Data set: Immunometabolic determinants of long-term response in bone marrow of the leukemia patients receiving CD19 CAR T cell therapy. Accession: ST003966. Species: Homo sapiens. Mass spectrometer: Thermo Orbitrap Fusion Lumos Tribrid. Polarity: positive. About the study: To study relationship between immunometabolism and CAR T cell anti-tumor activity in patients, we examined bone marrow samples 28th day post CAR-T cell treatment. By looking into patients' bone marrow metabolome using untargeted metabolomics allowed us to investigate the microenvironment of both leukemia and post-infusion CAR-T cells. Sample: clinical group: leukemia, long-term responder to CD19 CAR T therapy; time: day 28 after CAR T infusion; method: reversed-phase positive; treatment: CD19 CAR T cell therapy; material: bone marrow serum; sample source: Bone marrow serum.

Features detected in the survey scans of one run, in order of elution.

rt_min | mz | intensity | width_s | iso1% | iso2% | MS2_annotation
13.08 | 115.964 | 2.4e7 | 8 | - | - |
13.08 | 348.608 | 1.3e7 | 7 | - | - |
13.09 | 349.108 | 1.4e7 | 8 | 66 | - |
13.09 | 125.986 | 1.2e7 | 2 | - | - |
13.09 | 144.982 | 9.2e6 | 10 | - | - |
13.09 | 702.187 | 6.7e6 | 7 | 39 | - |
13.10 | 298.146 | 1.9e7 | 8 | - | - |
13.10 | 274.915 | 6.8e6 | 4 | - | - |
13.11 | 167.013 | 8.5e6 | 5 | - | - |
13.12 | 102.034 | 8.9e6 | 5 | - | - |
13.12 | 101.509 | 8.9e6 | 5 | - | - |
13.13 | 553.259 | 7.9e6 | 7 | 65 | - |
13.14 | 297.646 | 4.8e7 | 8 | 11 | - |
13.14 | 297.147 | 3.1e7 | 8 | - | - |
13.14 | 267.647 | 2.3e7 | 7 | 28 | - |
13.14 | 808.583 | 8.4e6 | 14 | 44 | 13 |
13.14 | 599.264 | 8.1e6 | 9 | 44 | 14 |
13.15 | 758.569 | 2.6e7 | 15 | 48 | - | PC 34:2, C42H80NO8P [M+H]+
13.15 | 524.799 | 2.0e7 | 6 | 63 | - |
13.15 | 783.572 | 1.6e7 | 13 | - | - |
13.15 | 306.152 | 1.3e7 | 9 | 35 | - |
13.15 | 524.300 | 1.2e7 | 7 | - | - |
13.17 | 515.313 | 7.0e6 | 7 | 23 | - |
13.18 | 496.340 | 4.7e8 | 10 | 26 | 5 | LPC 16:0, C24H50NO7P [M+H]+
13.18 | 991.671 | 8.8e6 | 7 | 53 | 13 | C48H101N2O14P2+
13.18 | 784.581 | 8.5e6 | 14 | 37 | - |
13.20 | 518.322 | 1.4e7 | 8 | 27 | - | LPC 16:0, C24H50NO7P [M+Na]+
13.22 | 112.019 | 1.6e7 | 2 | - | - |
13.32 | 522.355 | 4.0e7 | 10 | 29 | - | LPC 18:1, C26H52NO7P [M+H]+
13.42 | 154.990 | 1.2e7 | 6 | - | - |
13.44 | 110.020 | 9.0e6 | 18 | - | - |
13.51 | 141.959 | 1.5e7 | 21 | 4 | - |
13.51 | 182.985 | 1.1e7 | 19 | 5 | - |
13.53 | 113.964 | 3.7e7 | 24 | 2 | - |
13.54 | 154.990 | 1.6e7 | 13 | 5 | - |
13.56 | 186.956 | 1.4e7 | 56 | - | - |
13.58 | 128.951 | 9.3e6 | 67 | - | - |
13.60 | 169.977 | 9.7e6 | 51 | - | - |
13.83 | 258.887 | 8.1e6 | 14 | 12 | 3 |
13.93 | 158.961 | 4.3e7 | 71 | - | - |
14.01 | 113.964 | 1.5e7 | 6 | - | - |
14.10 | 113.964 | 1.4e7 | 6 | - | - |
14.17 | 113.964 | 1.1e7 | 3 | - | - |
14.21 | 190.993 | 7.1e6 | 68 | - | - |
14.25 | 113.964 | 1.1e7 | 15 | - | - |
14.59 | 113.964 | 8.5e6 | 10 | - | - |
14.68 | 113.964 | 7.7e6 | 9 | - | - |
14.87 | 139.982 | 2.3e7 | 47 | - | - |
